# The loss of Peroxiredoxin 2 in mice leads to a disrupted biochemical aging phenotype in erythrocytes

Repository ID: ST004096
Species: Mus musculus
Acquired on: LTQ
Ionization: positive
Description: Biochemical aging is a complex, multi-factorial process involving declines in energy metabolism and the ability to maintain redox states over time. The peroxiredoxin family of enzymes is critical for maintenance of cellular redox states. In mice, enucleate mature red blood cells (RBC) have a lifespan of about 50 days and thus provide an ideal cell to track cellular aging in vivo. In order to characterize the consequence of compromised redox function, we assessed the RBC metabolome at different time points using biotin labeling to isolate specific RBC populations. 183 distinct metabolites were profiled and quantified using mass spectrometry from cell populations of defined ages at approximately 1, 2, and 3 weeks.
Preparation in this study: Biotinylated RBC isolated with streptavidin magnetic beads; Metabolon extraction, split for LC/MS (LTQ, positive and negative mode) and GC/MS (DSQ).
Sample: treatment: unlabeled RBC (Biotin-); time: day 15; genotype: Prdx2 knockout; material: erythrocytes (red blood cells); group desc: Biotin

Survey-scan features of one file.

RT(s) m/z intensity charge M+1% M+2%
318 722.7 5.5e4 - - -
318 828.8 4.4e4 - - -
318 724.0 3.8e4 - - -
318 296.2 3.7e4 - - -
318 694.9 3.0e4 - - -
318 688.3 2.6e4 - - -
318 809.7 2.1e4 - - -
318 492.0 1.8e4 - - -
318 781.6 1.8e4 - - -
318 728.4 5.0e4 1 68 -
318 408.2 4.9e4 - - -
318 476.2 4.0e4 - - -
318 481.3 3.1e4 - - -
318 699.4 2.6e4 - - -
318 874.2 2.5e4 - - -
318 164.2 2.1e4 - - -
318 803.8 1.7e4 - - -
319 834.3 6.8e4 - - -
319 306.1 6.5e4 - - -
319 387.3 5.8e4 - - -
319 458.2 5.0e4 - - -
319 696.6 3.3e4 - - -
319 726.5 2.4e4 - - -
319 742.2 2.2e4 - - -
319 602.3 1.9e4 - - -
319 465.1 1.7e4 - - -
319 745.0 1.5e4 - - -
319 838.5 3.9e4 - - -
319 630.5 2.8e4 - - -
319 617.8 2.1e4 - - -
319 671.3 1.7e4 - - -
319 460.1 1.7e4 - - -
319 226.3 1.6e4 - - -
319 554.4 1.5e4 - - -
319 219.4 1.2e4 - - -
320 273.2 5.8e4 - - -
320 234.1 4.9e4 - - -
320 640.5 4.1e4 - - -
320 833.3 4.0e4 - - -
320 730.2 3.7e4 1 38 -
320 828.3 3.6e4 - - -
320 256.2 3.1e4 - - -
320 533.4 3.0e4 - - -
320 532.3 2.7e4 - - -
320 741.1 2.7e4 - - -
320 124.2 2.6e4 - - -
320 826.1 2.6e4 1 83 -
320 734.2 2.2e4 - - -
320 631.5 2.2e4 - - -
320 850.0 2.1e4 - - -
320 733.2 2.0e4 - - -
320 608.1 1.9e4 - - -
320 590.6 1.5e4 - - -
320 524.7 1.5e4 - - -
320 733.4 3.3e4 1 59 -
320 333.1 2.9e4 - - -
320 504.4 2.1e4 - - -
320 623.4 1.9e4 - - -
320 662.5 1.9e4 - - -
320 516.1 1.7e4 - - -
320 153.2 1.3e4 - - -
320 644.4 1.2e4 - - -
320 702.3 6.8e4 1 49 -
320 574.2 6.5e4 - - -
320 286.2 5.5e4 - - -
320 244.1 4.6e4 - - -
320 779.3 2.9e4 - - -
320 428.2 2.8e4 - - -
320 511.3 2.7e4 - - -
320 472.1 2.1e4 - - -
320 100.2 2.0e4 - - -
320 682.5 1.8e4 - - -
320 560.2 1.7e4 - - -
320 188.2 1.7e4 - - -
320 636.2 9.4e3 - - -
321 756.2 6.8e4 1 48 -
321 510.2 4.0e4 - - -
321 306.7 2.9e4 - - -
321 513.4 2.5e4 - - -
321 616.3 2.5e4 - - -
321 831.4 2.5e4 - - -
321 650.2 1.7e4 - - -
321 155.2 1.5e4 - - -
321 576.4 1.4e4 - - -
321 406.3 7.1e4 - - -
321 810.8 6.1e4 - - -
321 786.4 5.0e4 - - -
321 761.7 3.1e4 - - -
321 724.5 3.1e4 - - -
321 713.5 2.2e4 - - -
321 518.3 2.1e4 - - -
321 170.3 1.8e4 - - -
321 538.4 1.7e4 - - -
322 440.2 6.6e4 - - -
322 750.3 5.3e4 - - -
322 171.2 5.1e4 - - -
322 201.0 5.0e4 - - -
322 668.5 4.4e4 - - -
322 645.5 4.3e4 - - -
322 147.2 4.0e4 - - -
322 168.1 3.7e4 - - -
322 785.7 3.6e4 - - -
322 465.4 2.6e4 - - -
322 651.5 2.4e4 - - -
322 704.4 2.1e4 - - -
322 739.1 1.9e4 - - -
322 666.4 1.6e4 - - -
322 221.1 1.5e4 - - -
322 911.7 1.2e4 - - -
322 605.5 1.1e4 - - -
322 379.3 6.5e4 - - -
322 152.2 5.6e4 - - -
322 165.0 4.3e4 - - -
322 343.3 3.8e4 - - -
322 480.1 3.6e4 - - -
322 103.2 3.2e4 - - -
322 206.2 2.8e4 - - -
322 473.4 2.6e4 - - -
322 178.2 2.4e4 - - -
322 745.9 2.1e4 - - -
322 780.6 2.0e4 - - -
322 530.3 1.6e4 - - -
322 190.2 1.3e4 - - -
322 500.2 7.0e4 1 48 -
322 303.3 6.4e4 - - -
322 166.1 5.2e4 - - -
322 271.2 4.9e4 - - -
322 299.2 4.7e4 - - -
322 462.6 3.5e4 - - -
322 766.2 3.4e4 - - -
322 858.6 3.2e4 - - -
322 798.5 3.1e4 - - -
322 760.7 2.7e4 - - -
322 818.5 2.6e4 - - -
322 364.2 2.4e4 - - -
322 578.2 2.3e4 - - -
322 537.2 2.3e4 - - -
322 429.1 2.0e4 - - -
322 716.6 1.9e4 - - -
322 218.1 1.7e4 - - -
323 289.3 5.8e4 - - -
323 309.3 5.7e4 - - -
323 287.1 5.2e4 - - -
323 283.2 4.1e4 - - -
323 807.6 3.3e4 1 42 -
323 828.0 2.8e4 - - -
323 254.2 2.8e4 - - -
323 725.4 2.5e4 - - -
323 708.3 2.4e4 - - -
323 575.8 2.2e4 - - -
323 619.3 2.2e4 - - -
323 541.3 2.1e4 - - -
323 689.4 2.0e4 - - -
323 587.3 2.0e4 - - -
323 691.5 1.5e4 - - -
323 847.7 1.4e4 - - -
323 483.1 1.4e4 - - -
323 438.1 6.0e4 - - -
323 830.2 3.4e4 - - -
323 388.2 3.3e4 - - -
323 223.2 2.8e4 - - -
323 620.5 2.7e4 - - -
323 791.5 2.4e4 - - -
323 710.7 2.3e4 - - -
323 222.2 2.2e4 - - -
323 532.5 2.1e4 - - -
323 160.3 2.0e4 - - -
323 514.3 1.9e4 - - -
323 649.3 1.9e4 - - -
323 614.4 1.7e4 - - -
323 701.6 1.7e4 - - -
323 194.2 1.6e4 - - -
323 736.9 1.4e4 - - -
323 865.8 1.3e4 - - -
324 815.0 6.3e4 - - -
324 743.5 4.7e4 1 42 -
324 392.1 4.3e4 - - -
324 717.9 3.9e4 - - -
324 801.1 2.3e4 - - -
324 540.3 2.3e4 - - -
324 496.3 2.1e4 - - -
324 232.1 1.9e4 - - -
324 264.1 4.4e4 - - -
324 349.1 3.9e4 - - -
324 719.6 3.6e4 - - -
324 236.2 3.2e4 - - -
324 437.3 3.1e4 - - -
324 667.2 2.7e4 - - -
324 282.2 2.2e4 - - -
324 104.2 2.2e4 - - -
324 635.4 2.0e4 - - -
324 712.0 1.9e4 - - -
324 819.2 1.8e4 - - -
324 875.5 1.6e4 - - -
324 261.2 1.6e4 - - -
324 699.9 1.5e4 - - -
324 845.4 1.5e4 - - -
324 879.5 1.5e4 - - -
324 192.2 1.4e4 - - -
324 848.4 1.2e4 - - -
324 357.2 4.7e4 - - -
324 778.5 4.1e4 - - -
324 393.3 3.7e4 - - -
324 374.2 3.2e4 - - -
324 268.2 2.9e4 - - -
324 493.4 2.7e4 - - -
324 730.5 2.5e4 1 67 -
324 240.2 2.3e4 - - -
324 846.4 2.1e4 - - -
324 741.6 2.1e4 - - -
324 350.3 2.0e4 - - -
324 624.0 1.8e4 - - -
324 918.4 1.3e4 - - -
325 742.5 5.8e4 - - -
325 316.2 4.6e4 - - -
325 488.2 4.4e4 - - -
325 843.5 3.9e4 - - -
325 746.9 3.5e4 - - -
325 451.2 3.3e4 - - -
325 539.3 3.0e4 - - -
325 269.2 2.9e4 - - -
325 212.2 2.0e4 - - -
325 762.4 1.8e4 - - -
325 734.4 1.6e4 - - -
325 220.1 1.6e4 - - -
325 873.4 1.6e4 - - -
325 153.2 1.4e4 - - -
325 219.2 1.1e4 - - -
325 534.1 7.0e4 1 28 -
325 351.3 3.3e4 - - -
325 501.6 2.5e4 - - -
325 634.6 2.0e4 - - -
325 833.2 1.9e4 - - -
325 864.9 1.5e4 - - -
325 882.4 1.4e4 - - -
326 904.8 4.4e4 - - -
326 570.4 3.9e4 - - -
326 764.6 2.5e4 - - -
326 797.5 2.2e4 - - -
326 775.6 4.3e4 1 80 -
326 285.3 4.2e4 - - -
326 696.3 2.5e4 - - -
326 817.8 2.4e4 - - -
326 672.9 2.3e4 - - -
326 779.9 1.6e4 - - -
326 735.5 1.5e4 - - -
326 894.4 1.4e4 - - -
326 438.3 7.1e4 - - -
326 813.5 6.1e4 - - -
326 449.5 4.6e4 - - -
326 494.4 4.1e4 - - -
326 422.1 3.8e4 - - -
326 436.5 3.2e4 - - -
326 773.5 3.2e4 - - -
326 797.9 3.0e4 - - -
326 561.3 1.7e4 - - -
327 456.1 7.0e4 - - -
327 263.2 4.4e4 - - -
327 677.7 2.6e4 - - -
327 342.2 2.4e4 - - -
327 859.7 2.0e4 - - -
327 685.2 2.0e4 - - -
327 810.4 6.0e4 - - -
327 811.4 5.3e4 - - -
327 794.4 4.4e4 - - -
327 841.5 3.7e4 - - -
327 343.3 3.6e4 - - -
327 622.0 2.8e4 - - -
327 800.5 2.7e4 - - -
327 903.8 1.7e4 - - -
327 131.2 1.5e4 - - -
327 486.3 5.5e4 1 44 -
327 778.2 4.9e4 - - -
327 727.5 3.6e4 - - -
327 646.4 3.5e4 - - -
327 683.4 3.3e4 - - -
327 695.8 3.2e4 - - -
327 499.4 3.2e4 - - -
327 491.4 3.2e4 - - -
327 728.6 2.9e4 - - -
327 732.5 2.4e4 - - -
327 688.4 1.9e4 - - -
327 737.4 1.8e4 - - -
327 536.0 1.7e4 - - -
328 545.7 6.9e4 - - -
328 639.5 6.4e4 1 48 -
328 468.2 6.1e4 - - -
328 595.4 6.0e4 1 45 -
328 772.5 5.9e4 - - -
328 381.5 5.3e4 - - -
328 726.3 3.9e4 - - -
328 622.2 3.4e4 - - -
328 858.6 2.6e4 - - -
328 754.3 2.5e4 1 74 -
328 611.2 2.2e4 - - -
328 179.2 2.2e4 - - -
328 861.9 2.1e4 - - -
328 613.4 2.1e4 - - -
328 777.4 1.9e4 - - -
328 644.8 1.8e4 - - -
328 576.2 1.4e4 - - -
328 814.5 5.3e4 - - -
328 404.2 3.5e4 - - -
328 554.4 3.5e4 - - -
328 718.2 3.3e4 - - -
328 825.9 3.0e4 - - -
328 771.5 2.6e4 - - -
328 284.2 2.3e4 - - -
328 710.3 1.8e4 - - -
328 629.3 1.7e4 - - -
329 326.2 5.2e4 - - -
329 407.4 4.9e4 - - -
329 369.4 3.9e4 - - -
329 787.9 3.8e4 - - -
329 627.9 2.9e4 - - -
329 228.3 2.9e4 - - -
329 490.3 2.8e4 - - -
329 795.4 2.3e4 - - -
329 583.3 2.1e4 - - -
329 789.9 1.7e4 - - -
329 408.5 4.8e4 - - -
329 364.0 4.7e4 - - -
329 740.4 4.5e4 1 76 -
329 511.3 4.5e4 - - -
329 432.3 4.4e4 - - -
329 510.4 3.8e4 - - -
329 718.9 3.4e4 - - -
329 631.5 3.2e4 - - -
329 630.2 3.1e4 - - -
329 483.5 2.7e4 - - -
329 717.0 2.7e4 - - -
329 310.2 2.7e4 - - -
329 386.2 2.4e4 - - -
329 467.3 2.4e4 - - -
329 735.8 2.0e4 - - -
329 153.2 1.4e4 - - -
329 762.7 1.2e4 - - -
329 827.8 3.0e4 - - -
329 224.2 2.6e4 - - -
329 648.0 2.3e4 - - -
329 809.2 2.2e4 - - -
329 761.4 2.1e4 - - -
329 474.3 1.8e4 - - -
329 536.9 1.6e4 - - -
329 466.5 1.6e4 - - -
329 713.5 1.5e4 - - -
329 211.2 1.4e4 - - -
329 626.1 1.3e4 - - -
329 276.3 1.2e4 - - -
330 830.6 6.9e4 1 47 -
330 752.3 6.3e4 - - -
330 850.6 6.3e4 - - -
330 500.2 6.2e4 1 50 -
330 810.9 5.2e4 - - -
330 390.4 4.7e4 - - -
330 805.4 3.8e4 - - -
330 852.5 3.3e4 1 77 -
330 610.0 3.1e4 - - -
330 578.2 2.7e4 - - -
330 780.3 2.5e4 - - -
330 618.3 2.2e4 - - -
330 303.2 6.4e4 - - -
330 320.1 4.8e4 - - -
330 744.4 3.2e4 - - -
330 786.6 2.8e4 - - -
330 452.2 2.5e4 - - -
330 605.4 2.5e4 - - -
330 514.2 2.2e4 - - -
330 457.3 2.2e4 - - -
330 855.5 2.1e4 - - -
330 651.5 1.8e4 - - -
330 632.4 1.6e4 - - -
330 155.2 1.5e4 - - -
330 692.5 1.5e4 - - -
330 574.3 1.5e4 - - -
330 884.5 1.4e4 - - -
330 647.2 1.4e4 - - -
331 607.5 4.2e4 - - -
331 604.3 3.2e4 - - -
331 423.3 2.2e4 - - -
331 486.1 2.2e4 - - -
331 876.6 1.4e4 - - -
331 476.4 5.7e4 - - -
331 516.3 4.4e4 - - -
331 467.5 3.1e4 - - -
331 903.5 1.9e4 - - -
331 240.2 1.8e4 - - -
331 555.4 1.8e4 - - -
331 873.8 1.6e4 - - -
331 237.3 1.4e4 - - -
331 610.6 1.3e4 - - -
331 763.5 1.3e4 - - -
331 275.4 1.2e4 - - -
331 477.4 5.8e4 - - -
331 760.4 3.0e4 - - -
331 560.4 2.9e4 - - -
331 764.0 2.8e4 - - -
331 776.6 2.7e4 - - -
331 781.6 2.2e4 - - -
331 864.3 2.0e4 - - -
